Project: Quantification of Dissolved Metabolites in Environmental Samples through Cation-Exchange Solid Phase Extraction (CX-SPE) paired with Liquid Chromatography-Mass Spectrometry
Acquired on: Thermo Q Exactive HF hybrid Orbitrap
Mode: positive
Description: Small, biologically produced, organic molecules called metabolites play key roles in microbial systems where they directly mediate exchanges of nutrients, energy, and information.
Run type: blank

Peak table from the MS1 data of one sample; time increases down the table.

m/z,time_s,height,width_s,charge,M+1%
96.058,22,1.8e4,8,-,-
88.051,23,5.2e4,43,-,-
578.274,23,3.8e4,43,-,-
208.170,23,2.3e4,16,-,-
106.066,23,2.3e4,22,-,-
211.293,23,2.0e4,17,-,-
155.082,23,1.8e4,5,-,-
289.176,23,1.6e4,6,-,-
80.948,24,4.8e4,82,-,-
130.065,24,2.6e4,44,-,-
82.945,24,2.2e4,32,-,-
179.118,24,2.1e4,15,-,-
282.030,24,7.0e4,80,-,-
314.018,24,2.4e4,46,-,-
182.190,24,2.3e4,19,-,-
88.022,24,2.0e4,18,-,-
137.082,24,1.9e4,13,-,-
156.138,24,1.8e4,11,-,-
103.051,24,1.5e4,9,-,-
422.203,25,1.9e4,12,-,-
105.045,26,1.2e5,7,-,-
405.054,26,7.3e4,84,-,-
492.324,26,5.7e4,141,-,-
300.195,26,2.3e4,12,-,-
140.143,26,2.2e4,22,-,-
314.179,26,2.0e4,30,-,-
154.086,26,2.0e4,23,-,-
82.049,26,1.8e4,11,-,-
234.185,26,1.8e4,9,-,-
382.201,26,1.7e4,11,-,-
292.036,27,9.3e4,86,-,-
323.057,27,4.1e4,80,-,-
258.243,27,2.3e4,9,-,-
198.149,27,2.3e4,29,-,-
61.062,27,2.2e4,14,-,-
366.211,27,2.2e4,18,-,-
392.192,27,2.1e4,8,-,-
371.327,27,1.8e4,10,-,-
148.112,28,3.5e4,24,-,-
126.077,28,3.1e4,8,-,-
294.033,29,4.1e4,88,-,-
215.103,29,2.6e4,26,-,-
163.087,29,2.0e4,8,-,-
180.113,29,1.7e4,10,-,-
162.009,30,9.0e4,84,-,-
256.059,30,7.0e4,81,-,-
474.145,30,2.5e4,4,-,-
251.223,30,1.8e4,9,-,-
316.321,30,1.7e4,9,-,-
401.349,30,1.7e4,7,-,-
328.202,30,1.5e4,9,-,-
166.975,31,8.6e4,79,-,-
302.305,31,3.7e4,72,-,-
257.165,31,3.7e4,99,-,-
131.163,31,3.1e4,82,-,-
294.134,31,1.9e4,9,-,-
299.160,31,1.8e4,7,-,-
144.928,32,4.5e4,75,-,-
126.086,32,3.4e4,79,-,-
78.956,32,3.0e4,77,-,-
156.139,32,1.6e4,4,-,-
407.050,33,3.1e4,79,-,-
94.053,33,1.8e4,20,-,-
82.053,33,1.5e4,9,-,-
126.077,34,3.4e4,5,-,-
227.359,34,2.2e4,6,-,-
61.062,34,1.9e4,26,-,-
136.994,34,1.9e4,5,-,-
105.034,36,1.6e4,7,-,-
131.118,37,2.0e4,13,-,-
179.035,37,1.9e4,13,-,-
130.061,37,1.9e4,10,-,-
139.050,38,3.7e4,87,-,-
227.139,38,3.1e4,42,-,-
251.985,38,1.6e4,9,-,-
150.128,39,2.3e4,8,-,-
100.040,39,1.6e4,8,-,-
140.143,39,1.6e4,9,-,-
149.117,40,2.9e4,66,-,-
126.077,40,2.5e4,8,-,-
89.035,40,1.7e4,8,-,-
111.067,41,1.0e5,95,-,-
207.124,41,2.9e4,65,-,-
251.055,41,2.5e4,77,-,-
382.201,41,2.1e4,22,-,-
119.090,41,1.6e4,13,-,-
105.045,42,1.2e5,5,-,-
484.058,42,3.3e4,85,-,-
156.102,42,2.8e4,39,-,-
255.207,42,2.4e4,12,-,-
227.183,42,2.3e4,15,-,-
319.055,42,2.3e4,59,-,-
381.110,42,1.9e4,23,-,-
335.978,42,1.9e4,31,-,-
145.986,42,1.7e4,13,-,-
247.166,42,2.9e4,24,-,-
226.211,42,2.0e4,23,-,-
121.076,42,1.9e4,12,-,-
493.327,42,1.9e4,28,-,-
286.202,42,1.8e4,10,-,-
211.170,42,1.7e4,24,-,-
165.139,42,1.5e4,9,-,-
540.535,43,3.0e4,56,-,-
169.097,43,2.2e4,17,-,-
67.030,43,2.2e4,35,-,-
273.254,43,2.1e4,9,-,-
403.234,43,2.0e4,50,-,-
227.349,43,2.0e4,7,-,-
218.211,43,1.9e4,36,-,-
456.027,44,7.7e4,79,-,-
133.064,44,5.0e4,424,-,-
536.165,44,2.8e4,59,-,-
163.087,44,2.3e4,9,-,-
406.057,44,2.1e4,23,-,-
152.071,44,1.7e4,9,-,-
590.064,45,3.0e4,28,-,-
388.197,45,1.9e4,16,-,-
209.013,46,1.9e4,22,-,-
384.978,46,1.7e4,8,-,-
370.963,47,5.5e4,81,-,-
399.347,47,2.8e4,74,-,-
151.033,47,2.3e4,46,-,-
314.179,47,2.0e4,8,-,-
289.176,47,1.5e4,9,-,-
105.045,48,1.1e5,8,-,-
474.145,48,2.9e4,20,-,-
211.293,48,2.5e4,22,-,-
261.160,48,2.2e4,15,-,-
131.082,48,1.9e4,8,-,-
194.129,49,2.0e4,19,-,-
421.048,50,1.9e4,25,-,-
89.035,50,1.6e4,21,-,-
164.118,51,2.2e4,21,-,-
289.249,51,2.1e4,37,-,-
96.056,52,7.5e4,16,-,-
144.081,52,5.2e4,10,-,-
106.066,52,3.0e4,18,-,-
177.113,52,2.3e4,34,-,-
220.133,52,2.2e4,22,-,-
318.301,52,2.2e4,36,-,-
280.170,52,2.1e4,15,-,-
132.056,52,2.0e4,52,-,-
105.070,52,1.9e4,5,-,-
112.062,53,6.4e4,11,-,-
120.081,53,3.2e4,58,-,-
140.143,53,2.5e4,31,-,-
70.041,53,2.2e4,13,-,-
340.123,53,2.0e4,30,-,-
245.079,53,1.7e4,12,-,-
416.373,53,1.7e4,15,-,-
75.094,53,1.6e4,8,-,-
120.056,54,3.5e4,18,-,-
137.082,54,2.8e4,35,-,-
162.103,55,3.4e4,83,-,-
236.081,55,3.0e4,58,-,-
372.961,55,2.6e4,48,-,-
179.118,55,2.5e4,65,-,-
182.190,55,2.2e4,26,-,-
170.118,55,2.0e4,25,-,-
163.123,55,2.0e4,21,-,-
138.055,55,1.9e4,13,-,-
97.051,55,1.9e4,9,-,-
170.027,55,1.8e4,11,-,-
155.082,55,1.7e4,10,-,-
179.064,56,3.3e4,74,-,-
212.164,56,2.0e4,8,-,-
452.322,56,1.9e4,24,-,-
198.112,56,1.9e4,19,-,-
357.967,56,1.6e4,7,-,-
396.169,57,3.3e4,79,-,-
212.901,57,2.1e4,22,-,-
240.233,57,1.7e4,5,-,-
225.123,57,1.6e4,10,-,-
106.053,58,8.2e4,482,-,-
79.042,58,3.1e4,78,-,-
370.186,58,2.2e4,25,-,-
141.113,58,2.1e4,41,-,-
158.118,58,1.8e4,18,-,-
94.053,58,1.6e4,7,-,-
136.994,58,1.6e4,6,-,-
113.084,58,1.5e4,6,-,-
150.113,59,2.6e4,66,-,-
410.184,59,2.4e4,57,-,-
256.264,59,2.2e4,18,-,-
178.986,59,2.0e4,12,-,-
220.169,59,2.0e4,24,-,-
461.273,59,2.0e4,11,-,-
445.667,59,1.9e4,17,-,-
115.050,59,1.9e4,9,-,-
136.112,59,1.7e4,9,-,-
150.091,60,2.4e4,36,-,-
316.321,60,1.6e4,10,-,-
158.081,61,2.1e4,22,-,-
179.035,61,2.1e4,18,-,-
717.127,61,2.0e4,7,-,-
313.143,61,1.8e4,9,-,-
111.081,61,1.8e4,6,-,-
89.060,61,1.7e4,14,-,-
71.050,62,1.8e4,8,-,-
695.145,62,1.7e4,16,-,-
164.007,63,4.1e4,32,-,-
214.127,63,3.8e4,85,-,-
208.170,63,2.8e4,54,-,-
299.160,63,2.3e4,38,-,-
308.197,63,2.0e4,25,-,-
234.185,63,2.0e4,40,-,-
255.207,63,1.9e4,23,-,-
105.074,63,1.9e4,33,-,-
416.215,63,1.8e4,6,-,-
127.050,63,1.8e4,17,-,-
353.936,64,9.6e4,82,-,-
229.118,64,3.6e4,79,-,-
461.139,64,3.3e4,66,-,-
190.108,64,3.3e4,75,-,-
149.060,64,2.0e4,20,-,-
105.070,64,1.8e4,18,-,-
82.945,64,1.7e4,19,-,-
182.118,64,1.7e4,8,-,-
164.136,64,1.5e4,19,-,-
411.261,65,3.0e4,48,-,-
246.134,65,1.9e4,40,-,-
104.107,65,1.8e4,14,-,-
467.147,66,3.4e4,71,-,-
421.233,66,2.9e4,41,-,-
475.297,66,2.9e4,75,-,-
227.183,66,2.3e4,31,-,-
180.113,66,2.1e4,38,-,-
406.223,66,2.0e4,10,-,-
251.985,66,1.9e4,14,-,-
410.374,66,1.8e4,37,-,-
159.030,66,1.6e4,14,-,-
288.144,66,1.6e4,21,-,-
286.249,67,3.8e4,115,-,-
126.078,67,3.6e4,80,-,-
438.179,67,3.0e4,80,-,-
145.076,67,3.0e4,76,-,-
175.098,67,2.9e4,60,-,-
181.097,67,2.3e4,74,-,-
506.206,68,2.6e4,81,-,-
96.058,68,2.2e4,56,-,-
212.901,68,2.2e4,10,-,-
130.065,68,1.8e4,16,-,-
107.086,68,1.7e4,14,-,-
281.150,68,1.6e4,13,-,-
167.118,69,2.1e4,29,-,-
294.134,69,1.8e4,6,-,-
141.066,69,1.7e4,23,-,-
355.934,70,4.3e4,55,-,-
111.081,70,1.9e4,8,-,-
381.110,70,1.6e4,9,-,-
217.089,71,2.4e4,27,-,-
506.040,71,2.4e4,72,-,-
135.067,71,1.7e4,6,-,-
209.013,71,1.6e4,5,-,-
90.011,71,1.6e4,18,-,-
503.124,72,6.3e4,72,1,31
656.253,72,5.6e4,34,-,-
613.246,72,2.8e4,75,-,-
252.049,72,2.5e4,76,-,-
198.149,72,2.4e4,15,-,-
239.149,72,2.3e4,30,-,-
170.118,72,2.2e4,25,-,-
154.086,72,2.2e4,29,-,-
89.060,72,1.7e4,9,-,-
244.118,72,1.6e4,8,-,-
82.066,72,1.6e4,12,-,-
71.050,72,1.5e4,10,-,-
431.014,72,9.1e4,56,-,-
277.199,72,4.4e4,126,-,-
329.280,72,4.0e4,88,-,-
412.390,72,3.9e4,83,-,-
447.160,72,3.9e4,94,-,-
166.086,72,2.8e4,36,-,-
550.709,72,2.7e4,36,-,-
226.108,72,2.5e4,57,-,-
445.667,72,2.3e4,15,-,-
366.211,72,2.3e4,12,-,-
416.021,72,2.1e4,33,-,-
339.621,73,7.6e4,68,-,-
217.107,73,2.3e4,45,-,-
211.294,73,2.3e4,11,-,-
143.118,73,2.0e4,27,-,-
247.166,73,2.0e4,22,-,-
422.202,73,1.9e4,35,-,-
178.986,73,1.8e4,16,-,-
141.139,74,1.7e4,6,-,-
140.071,74,1.6e4,11,-,-
67.030,75,2.1e4,10,-,-
141.113,75,1.7e4,7,-,-
121.076,75,1.6e4,8,-,-
131.118,76,1.8e4,7,-,-
245.096,76,1.7e4,10,-,-
371.092,78,3.4e4,71,-,-
540.535,78,2.2e4,13,-,-
198.112,78,1.9e4,7,-,-
398.265,78,1.8e4,18,-,-
420.121,79,8.4e4,76,-,-
104.037,79,7.6e4,540,-,-
453.148,79,5.6e4,7,-,-
227.320,79,2.2e4,7,-,-
328.202,79,1.8e4,11,-,-
177.113,79,1.8e4,5,-,-
194.129,80,1.9e4,8,-,-
185.129,80,1.5e4,8,-,-
413.988,81,8.5e4,56,-,-
678.996,81,3.1e4,53,-,-
179.035,81,1.8e4,8,-,-
468.185,81,1.6e4,5,-,-
167.154,81,1.6e4,5,-,-
193.095,82,4.7e4,85,-,-
440.153,82,3.9e4,9,-,-
709.515,82,3.5e4,8,-,-
189.114,82,3.4e4,95,-,-
463.131,82,2.3e4,5,-,-
170.027,82,1.5e4,7,-,-
554.176,83,7.2e4,7,1,48
680.481,83,6.4e4,8,1,50
628.195,83,5.9e4,6,1,62
663.453,83,5.0e4,8,-,-
708.513,83,4.8e4,9,-,-
702.214,83,3.9e4,7,1,58
536.165,83,3.7e4,12,-,-
371.102,83,2.7e4,5,-,-
776.232,83,2.7e4,5,-,-
212.901,83,2.0e4,6,-,-
369.217,84,4.0e4,8,-,-
372.961,84,2.5e4,24,-,-
227.317,84,2.2e4,6,-,-
61.062,84,1.7e4,20,-,-
356.132,85,1.1e5,11,1,26
293.154,85,5.7e4,8,-,-
265.159,85,4.5e4,8,-,-
458.025,85,4.3e4,76,-,-
223.064,85,3.5e4,8,-,-
389.112,85,2.8e4,6,-,-
297.083,85,2.7e4,5,-,-
101.079,85,1.9e4,9,-,-
311.164,86,8.4e4,9,-,-
356.222,86,6.2e4,9,-,-
308.128,86,5.8e4,7,-,-
309.148,86,3.9e4,10,-,-
134.071,86,2.2e4,14,-,-
257.153,87,9.9e4,6,-,-
342.116,87,4.2e4,9,-,-
312.253,87,3.4e4,15,-,-
330.264,87,3.0e4,8,-,-
461.273,87,2.9e4,11,-,-
326.084,87,2.7e4,7,-,-
342.275,87,2.6e4,7,-,-
316.176,87,2.4e4,12,-,-
161.096,87,2.2e4,38,-,-
401.207,87,2.1e4,5,-,-
406.204,87,2.1e4,9,-,-
350.082,87,2.0e4,4,-,-
360.181,87,1.8e4,5,-,-
340.191,88,3.2e4,7,-,-
343.259,88,2.9e4,6,-,-
301.144,88,3.5e4,18,-,-
344.186,88,3.3e4,14,-,-
311.128,88,3.2e4,13,-,-
299.163,88,2.3e4,8,-,-
460.270,89,1.1e5,15,-,-
422.142,89,8.5e4,8,1,27
297.149,89,7.0e4,9,-,-
283.165,89,6.7e4,7,-,-
305.115,89,6.5e4,9,-,-
141.030,89,6.1e4,6,-,-
239.107,89,5.8e4,5,-,-
295.133,89,5.3e4,10,-,-
287.164,89,5.2e4,11,-,-
279.138,89,5.1e4,7,-,-
267.196,89,4.9e4,8,-,-
310.144,89,4.4e4,16,-,-
397.215,89,4.4e4,6,-,-
342.207,89,4.2e4,8,-,-
303.159,89,3.3e4,8,-,-
334.201,89,3.2e4,6,-,-
361.212,89,3.1e4,7,-,-
301.180,89,2.9e4,7,-,-
358.164,89,2.9e4,13,-,-
255.138,89,2.9e4,9,-,-
344.151,89,2.8e4,7,-,-
355.202,89,2.7e4,5,-,-
327.159,89,2.6e4,12,-,-
370.202,89,2.5e4,7,-,-
371.092,89,2.3e4,4,-,-
354.207,89,2.3e4,9,-,-
343.154,89,2.2e4,11,-,-
318.300,89,2.0e4,15,-,-
415.211,90,1.2e5,25,1,28
300.217,90,1.0e5,7,-,-
284.222,90,5.5e4,12,-,-
269.211,90,5.4e4,8,-,-
326.175,90,5.3e4,7,-,-
313.143,90,5.1e4,25,-,-
273.148,90,5.0e4,16,-,-
315.159,90,4.2e4,13,-,-
289.143,90,4.0e4,8,-,-
289.180,90,3.3e4,8,-,-
313.212,90,3.2e4,5,-,-
